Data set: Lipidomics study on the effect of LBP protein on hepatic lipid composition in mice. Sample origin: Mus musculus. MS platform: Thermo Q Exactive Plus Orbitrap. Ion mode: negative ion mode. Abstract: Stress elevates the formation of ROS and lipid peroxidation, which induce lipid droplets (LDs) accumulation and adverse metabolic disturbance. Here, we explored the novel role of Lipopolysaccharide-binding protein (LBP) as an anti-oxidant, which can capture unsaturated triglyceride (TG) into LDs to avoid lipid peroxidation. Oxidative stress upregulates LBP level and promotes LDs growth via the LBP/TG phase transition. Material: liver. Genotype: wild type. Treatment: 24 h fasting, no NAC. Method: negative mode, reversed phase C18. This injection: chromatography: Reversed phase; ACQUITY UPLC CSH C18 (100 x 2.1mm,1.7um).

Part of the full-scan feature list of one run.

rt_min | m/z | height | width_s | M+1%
8.03 | 743.508 | 8.4e4 | 10 | -
8.03 | 209.082 | 6.6e4 | 21 | -
8.03 | 271.192 | 6.5e4 | 23 | -
8.06 | 778.568 | 3.6e5 | 8 | 52
8.06 | 1654.096 | 1.8e5 | 7 | -
8.06 | 816.482 | 1.1e5 | 8 | -
8.06 | 201.076 | 6.9e4 | 29 | -
8.06 | 211.134 | 6.4e4 | 25 | -
8.06 | 839.504 | 6.1e4 | 8 | -
8.08 | 1189.756 | 5.0e5 | 5 | 98
8.08 | 939.524 | 2.6e5 | 7 | 59
8.08 | 217.884 | 1.2e5 | 7 | -
8.08 | 880.532 | 1.2e5 | 5 | -
8.08 | 304.236 | 6.2e4 | 11 | -
8.10 | 961.606 | 7.6e5 | 5 | 47
8.10 | 969.611 | 6.4e5 | 5 | 64
8.10 | 1227.748 | 4.1e5 | 5 | 91
8.10 | 1237.777 | 3.5e5 | 5 | -
8.10 | 1254.767 | 2.4e5 | 4 | -
8.10 | 962.538 | 2.0e5 | 12 | -
8.10 | 1305.765 | 1.6e5 | 5 | -
8.10 | 843.544 | 1.6e5 | 10 | 79
8.10 | 1351.752 | 1.5e5 | 4 | -
8.10 | 887.556 | 6.8e4 | 10 | -
8.10 | 241.181 | 5.8e4 | 23 | -
8.13 | 877.581 | 4.4e5 | 8 | -
8.13 | 780.481 | 2.6e5 | 8 | 44
8.13 | 1398.811 | 1.4e5 | 6 | 100
8.13 | 841.521 | 9.2e4 | 8 | -
8.15 | 830.496 | 5.2e5 | 5 | 54
8.15 | 870.551 | 3.7e5 | 12 | -
8.15 | 809.516 | 2.2e5 | 30 | -
8.15 | 820.514 | 1.7e5 | 19 | -
8.15 | 860.582 | 1.6e5 | 5 | -
8.15 | 491.359 | 1.6e5 | 26 | -
8.15 | 898.483 | 1.4e5 | 5 | -
8.15 | 926.593 | 1.1e5 | 5 | -
8.15 | 755.523 | 8.6e4 | 8 | -
8.15 | 784.549 | 6.9e4 | 10 | -
8.15 | 241.144 | 6.8e4 | 10 | -
8.17 | 249.978 | 4.6e5 | 6 | -
8.17 | 897.550 | 4.1e5 | 10 | 58
8.17 | 804.480 | 3.4e5 | 7 | -
8.17 | 235.926 | 3.0e5 | 6 | -
8.17 | 759.500 | 1.9e5 | 11 | -
8.17 | 207.138 | 7.2e4 | 8 | -
8.19 | 491.341 | 5.4e5 | 5 | 42
8.19 | 810.529 | 2.4e5 | 11 | 54
8.19 | 1518.054 | 1.4e5 | 8 | 84
8.19 | 1068.670 | 9.0e4 | 5 | -
8.22 | 797.535 | 8.3e5 | 7 | 53
8.22 | 200.136 | 7.0e5 | 5 | 12
8.22 | 1556.090 | 6.7e5 | 5 | 87
8.22 | 200.387 | 3.2e5 | 5 | -
8.22 | 200.142 | 3.1e5 | 5 | -
8.22 | 200.393 | 1.5e5 | 5 | -
8.22 | 1583.107 | 1.4e5 | 5 | -
8.22 | 800.958 | 8.9e4 | 5 | -
8.24 | 740.551 | 9.8e5 | 6 | 44
8.24 | 1544.087 | 2.5e5 | 4 | 81
8.24 | 228.160 | 6.0e4 | 12 | -
8.24 | 239.129 | 5.7e4 | 10 | -
8.26 | 1606.101 | 4.7e5 | 7 | 125
8.29 | 919.551 | 9.5e5 | 19 | -
8.31 | 840.534 | 6.2e5 | 14 | -
8.31 | 216.997 | 2.3e5 | 129 | -
8.31 | 213.393 | 1.8e5 | 5 | -
8.33 | 301.225 | 8.1e5 | 12 | -
8.35 | 1545.072 | 4.6e5 | 5 | -
8.35 | 301.217 | 3.7e5 | 12 | -
8.40 | 687.544 | 6.5e5 | 5 | 39
8.42 | 1682.137 | 1.0e6 | 8 | 94
8.42 | 219.144 | 4.8e5 | 7 | -
8.42 | 737.535 | 1.6e5 | 8 | -
8.44 | 223.889 | 8.9e5 | 7 | -
8.44 | 720.498 | 8.5e5 | 5 | 53
8.44 | 452.278 | 7.0e5 | 5 | -
8.44 | 223.645 | 6.8e5 | 6 | -
8.44 | 841.547 | 6.7e5 | 7 | -
8.44 | 782.498 | 5.9e5 | 13 | 64
8.44 | 524.278 | 5.7e5 | 5 | -
8.44 | 782.534 | 5.5e5 | 7 | -
8.44 | 677.500 | 5.4e5 | 5 | -
8.44 | 944.564 | 5.2e5 | 12 | -
8.44 | 383.353 | 5.2e5 | 7 | -
8.44 | 810.529 | 5.0e5 | 13 | -
8.44 | 812.524 | 4.6e5 | 5 | -
8.44 | 616.499 | 4.4e5 | 5 | -
8.44 | 500.278 | 4.2e5 | 5 | -
8.44 | 223.895 | 4.0e5 | 6 | -
8.44 | 892.534 | 3.9e5 | 7 | -
8.44 | 478.294 | 3.4e5 | 5 | -
8.44 | 797.531 | 3.4e5 | 7 | 74
8.44 | 860.539 | 3.3e5 | 8 | -
8.44 | 219.395 | 3.1e5 | 6 | -
8.44 | 809.518 | 3.0e5 | 7 | -
8.44 | 867.554 | 2.7e5 | 18 | -
8.44 | 871.536 | 2.7e5 | 7 | -
8.44 | 674.513 | 2.7e5 | 9 | -
8.44 | 796.515 | 2.5e5 | 13 | -
8.44 | 219.151 | 2.4e5 | 8 | -
8.44 | 840.578 | 2.4e5 | 5 | -
8.44 | 219.401 | 1.9e5 | 5 | -
8.44 | 806.535 | 1.8e5 | 9 | -
8.44 | 476.278 | 1.4e5 | 8 | -
8.44 | 699.478 | 1.1e5 | 7 | -
8.44 | 283.264 | 1.1e5 | 12 | -
8.47 | 480.310 | 9.1e5 | 8 | -
8.47 | 249.978 | 8.5e5 | 5 | -
8.47 | 486.279 | 7.7e5 | 7 | 38
8.47 | 769.502 | 7.7e5 | 5 | -
8.47 | 208.064 | 7.6e5 | 7 | -
8.47 | 505.350 | 7.1e5 | 8 | 37
8.47 | 735.498 | 6.5e5 | 5 | -
8.47 | 530.354 | 5.8e5 | 5 | -
8.47 | 563.228 | 5.3e5 | 5 | -
8.47 | 857.518 | 5.1e5 | 9 | 61
8.47 | 883.534 | 4.6e5 | 8 | 56
8.47 | 561.229 | 4.3e5 | 5 | -
8.47 | 906.617 | 4.3e5 | 5 | -
8.47 | 560.229 | 4.2e5 | 7 | -
8.47 | 514.276 | 4.1e5 | 7 | -
8.47 | 766.539 | 4.1e5 | 5 | -
8.47 | 701.534 | 3.8e5 | 7 | -
8.47 | 562.229 | 3.8e5 | 4 | -
8.47 | 748.494 | 3.8e5 | 5 | -
8.47 | 206.972 | 3.6e5 | 18 | -
8.47 | 807.501 | 3.6e5 | 8 | -
8.47 | 833.518 | 3.4e5 | 7 | -
8.47 | 700.529 | 3.4e5 | 8 | -
8.47 | 823.547 | 3.2e5 | 11 | -
8.47 | 859.533 | 3.0e5 | 9 | -
8.47 | 557.229 | 2.8e5 | 4 | -
8.47 | 377.273 | 2.8e5 | 7 | -
8.47 | 734.485 | 2.6e5 | 6 | -
8.47 | 691.541 | 2.0e5 | 5 | -
8.47 | 545.346 | 1.9e5 | 5 | -
8.47 | 574.361 | 1.7e5 | 7 | -
8.49 | 864.539 | 4.3e5 | 7 | 38
8.49 | 692.620 | 4.3e5 | 7 | -
8.49 | 793.503 | 2.7e5 | 5 | -
8.49 | 866.549 | 2.6e5 | 7 | -
8.49 | 836.581 | 2.5e5 | 7 | -
8.49 | 230.142 | 2.4e5 | 7 | -
8.49 | 817.503 | 2.2e5 | 5 | -
8.49 | 575.357 | 1.8e5 | 7 | -
8.49 | 504.354 | 1.3e5 | 7 | -
8.51 | 215.128 | 1.9e5 | 6 | -
8.51 | 295.228 | 1.5e5 | 12 | -
8.53 | 782.638 | 9.8e5 | 6 | -
8.53 | 631.335 | 7.6e5 | 7 | 51
8.53 | 883.599 | 2.7e5 | 5 | -
8.53 | 549.358 | 1.8e5 | 7 | -
8.53 | 775.509 | 1.5e5 | 7 | -
8.53 | 294.179 | 1.4e5 | 5 | -
8.53 | 225.113 | 8.2e4 | 5 | -
8.56 | 818.534 | 9.4e5 | 12 | 48
8.56 | 700.493 | 8.5e5 | 5 | 32
8.56 | 732.498 | 8.0e5 | 5 | -
8.56 | 873.549 | 3.7e5 | 6 | 64
8.56 | 760.559 | 2.0e5 | 5 | -
8.56 | 362.875 | 1.7e5 | 8 | -
8.58 | 902.594 | 8.2e5 | 4 | 54
8.62 | 554.479 | 6.1e5 | 5 | -
8.64 | 206.897 | 8.1e5 | 9 | -
8.71 | 762.123 | 7.9e5 | 5 | -
8.73 | 721.503 | 4.2e5 | 4 | -
8.75 | 213.144 | 8.0e5 | 5 | -
8.75 | 1634.137 | 6.9e5 | 7 | 111
8.75 | 213.395 | 3.7e5 | 5 | -
8.81 | 1644.117 | 4.0e5 | 8 | 86
8.83 | 255.233 | 2.5e5 | 63 | -
8.85 | 390.282 | 3.7e5 | 5 | -
8.87 | 820.552 | 2.4e5 | 11 | -
8.93 | 688.492 | 9.2e5 | 6 | 68
8.93 | 1612.146 | 7.5e5 | 10 | -
8.93 | 768.556 | 6.4e5 | 8 | 58
8.93 | 207.395 | 5.4e5 | 6 | -
8.93 | 207.150 | 5.3e5 | 8 | -
8.96 | 752.525 | 3.7e5 | 11 | -
8.96 | 793.556 | 3.3e5 | 17 | -
8.96 | 1503.025 | 3.2e5 | 5 | -
8.96 | 581.498 | 2.0e5 | 11 | -
8.98 | 738.145 | 4.6e5 | 7 | -
8.98 | 1528.034 | 2.7e5 | 14 | 107
9.00 | 836.581 | 9.6e5 | 7 | -
9.00 | 747.568 | 2.3e5 | 12 | -
9.00 | 311.223 | 1.4e5 | 29 | -
9.05 | 865.453 | 2.4e5 | 6 | -
9.05 | 215.128 | 2.0e5 | 46 | -
9.07 | 862.597 | 7.8e5 | 7 | 62
9.09 | 1548.100 | 9.0e5 | 8 | 79
9.09 | 1574.112 | 2.0e5 | 5 | -
9.09 | 800.548 | 1.4e5 | 9 | -
9.12 | 801.559 | 1.9e5 | 21 | -
9.12 | 232.932 | 1.0e5 | 19 | -
9.14 | 786.529 | 9.3e5 | 28 | -
9.14 | 768.556 | 6.3e5 | 5 | 53
9.14 | 796.596 | 1.9e5 | 8 | -
9.16 | 1454.022 | 5.1e5 | 6 | 78
